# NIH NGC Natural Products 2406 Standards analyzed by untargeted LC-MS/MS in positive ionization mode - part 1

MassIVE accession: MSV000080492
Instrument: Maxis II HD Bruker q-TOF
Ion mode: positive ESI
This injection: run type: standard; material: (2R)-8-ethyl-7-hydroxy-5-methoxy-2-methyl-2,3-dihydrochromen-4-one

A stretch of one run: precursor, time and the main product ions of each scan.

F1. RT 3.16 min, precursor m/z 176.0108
86.0060	50
86.9936	22
95.0110	100
96.0013	13
104.0146	36
105.0139	10
107.0011	15
116.0069	47
125.0117	34
146.0082	18

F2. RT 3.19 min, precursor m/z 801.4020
105.0345	51
144.0791	28
155.0749	29
224.1078	22
246.1280	100
273.1394	42
367.1819	61
372.2028	29
680.3452	45
801.3934	90

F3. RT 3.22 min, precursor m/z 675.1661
85.0134	11
85.0286	15
95.0125	11
97.0296	34
141.0191	100
159.0306	41
177.0401	29
305.0876	14
335.0553	27
353.0727	13

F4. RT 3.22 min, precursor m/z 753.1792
79.0219	65
83.0495	12
85.0280	20
129.0557	19
131.0333	17
141.0182	100
149.0459	22
159.0296	58
288.0839	14
335.0671	10

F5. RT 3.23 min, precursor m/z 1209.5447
85.0278	31
97.0278	25
111.0444	29
141.0185	100
159.0308	52
177.0387	58
219.0495	22
335.0607	32
353.0735	91
439.3583	21

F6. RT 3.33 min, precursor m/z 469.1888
203.0359	6
227.0662	4
255.0621	6
259.0950	3
270.0895	5
271.0976	23
327.1251	17
328.1343	5
379.1202	4
469.1857	100

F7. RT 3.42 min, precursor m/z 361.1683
103.0574	9
159.0449	70
161.0596	7
177.0566	46
203.1090	11
207.0672	100
208.0694	11
247.0983	70
287.1276	5
315.1623	7

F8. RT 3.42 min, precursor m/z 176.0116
77.0012	4
77.9820	5
85.9784	5
86.0059	22
86.9938	13
95.0097	100
96.0107	5
104.0145	19
116.0064	33
146.0089	15

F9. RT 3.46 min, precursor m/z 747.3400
229.0485	12
385.1644	100
386.1672	17

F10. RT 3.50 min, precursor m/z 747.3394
229.0483	14
385.1641	100
386.1675	17

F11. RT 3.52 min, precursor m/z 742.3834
159.0468	7
179.0351	5
207.0663	100
208.0692	14
251.0562	6
307.1188	21
317.1760	40
345.1716	47
346.1730	10
363.1828	12

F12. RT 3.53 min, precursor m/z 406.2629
91.0551	37
186.0950	46
187.0742	56
202.1863	21
233.0962	23
286.1824	100
287.1823	22
291.0660	32
333.1156	46
347.1309	28

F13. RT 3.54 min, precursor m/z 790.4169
137.0233	9
221.0792	9
241.0423	8
294.1555	11
349.0131	9
385.1663	37
386.1508	20
428.2399	100
429.1777	16
429.2524	27

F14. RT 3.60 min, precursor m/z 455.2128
189.0558	16
203.0334	14
213.0927	11
245.1189	100
246.1227	18
259.0947	12
273.1176	17
301.1818	99
302.1787	11
330.1849	13

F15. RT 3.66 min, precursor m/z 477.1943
211.0742	15
212.1228	19
235.0738	10
240.0769	12
253.0445	11
268.1075	18
269.0824	41
297.1145	59
311.0706	13
477.1913	100

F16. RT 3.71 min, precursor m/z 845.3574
179.0350	4
203.0353	9
229.0871	9
243.0667	21
258.0899	5
259.0974	6
367.1198	21
368.1231	5
423.1829	100
424.1866	21

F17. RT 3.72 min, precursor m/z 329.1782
189.0562	20
217.0499	40
218.0594	10
241.0904	9
243.0675	33
257.0801	15
258.0963	12
273.1154	100
274.1205	16
329.1750	37

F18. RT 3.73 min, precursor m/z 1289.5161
259.1088	7
330.1882	7
336.1346	32
337.1409	8
338.1522	6
403.1340	5
411.1813	5
438.1137	6
445.1660	100
446.1702	21

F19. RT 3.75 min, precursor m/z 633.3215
170.1186	19
212.0716	35
226.0757	51
227.0818	32
309.1637	19
327.1699	40
397.1782	41
513.2407	86
531.2543	70
633.3190	100

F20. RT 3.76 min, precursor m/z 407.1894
91.0497	14
161.0242	20
180.0404	11
267.0717	12
295.0506	14
296.0871	14
308.0730	14
351.1268	89
352.1229	11
407.1890	100

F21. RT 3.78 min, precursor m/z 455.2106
131.0856	14
137.0259	40
158.0746	11
175.0412	13
245.1191	100
259.0991	15
299.1648	12
301.1803	62
311.0563	21
330.1823	12

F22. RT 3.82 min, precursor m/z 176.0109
77.0036	10
86.0055	75
86.9943	29
95.0115	100
97.9955	16
104.0149	56
116.0066	36
117.1504	9
125.0134	19
146.0101	13

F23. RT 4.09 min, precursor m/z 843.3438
349.1835	35
355.1201	62
363.1999	41
421.1689	53
423.1833	100
445.1690	35
717.3118	38
718.3215	82
719.3243	87
720.3308	32

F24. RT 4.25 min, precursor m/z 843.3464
241.0512	27
297.1158	57
350.0825	32
365.1059	100
403.1568	65
421.1687	56
423.1827	51
825.3316	31
826.3378	22
843.3426	57

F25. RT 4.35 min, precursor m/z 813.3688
267.0658	34
279.0696	33
335.1303	65
391.1925	100
392.2008	22
423.1824	44
537.1910	40
611.2675	84
612.2639	29
813.3621	34

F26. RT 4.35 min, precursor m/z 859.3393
229.0881	16
255.0646	11
259.0992	11
367.1206	17
379.1188	65
380.1191	16
423.1820	100
424.1867	25
437.1590	14
859.3300	37

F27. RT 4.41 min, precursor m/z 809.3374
333.1127	15
334.1192	6
389.1763	100
390.1806	21
809.3351	7

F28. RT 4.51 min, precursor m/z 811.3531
333.1150	47
335.1272	31
389.1749	100
390.1805	24
423.1836	28
483.1840	22
537.1952	29
611.2643	92
612.2661	26
811.3458	64

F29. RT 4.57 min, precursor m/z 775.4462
229.0847	23
243.0644	28
315.1558	17
423.1789	41
435.1833	32
505.2591	31
683.3904	100
684.3954	40
757.4373	50
775.4415	54

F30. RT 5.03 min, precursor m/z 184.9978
85.9445	17
93.9553	15
124.9921	28
133.9979	16
139.9223	18
153.9590	100
155.9543	27
156.9499	50
166.9437	46
176.9374	39
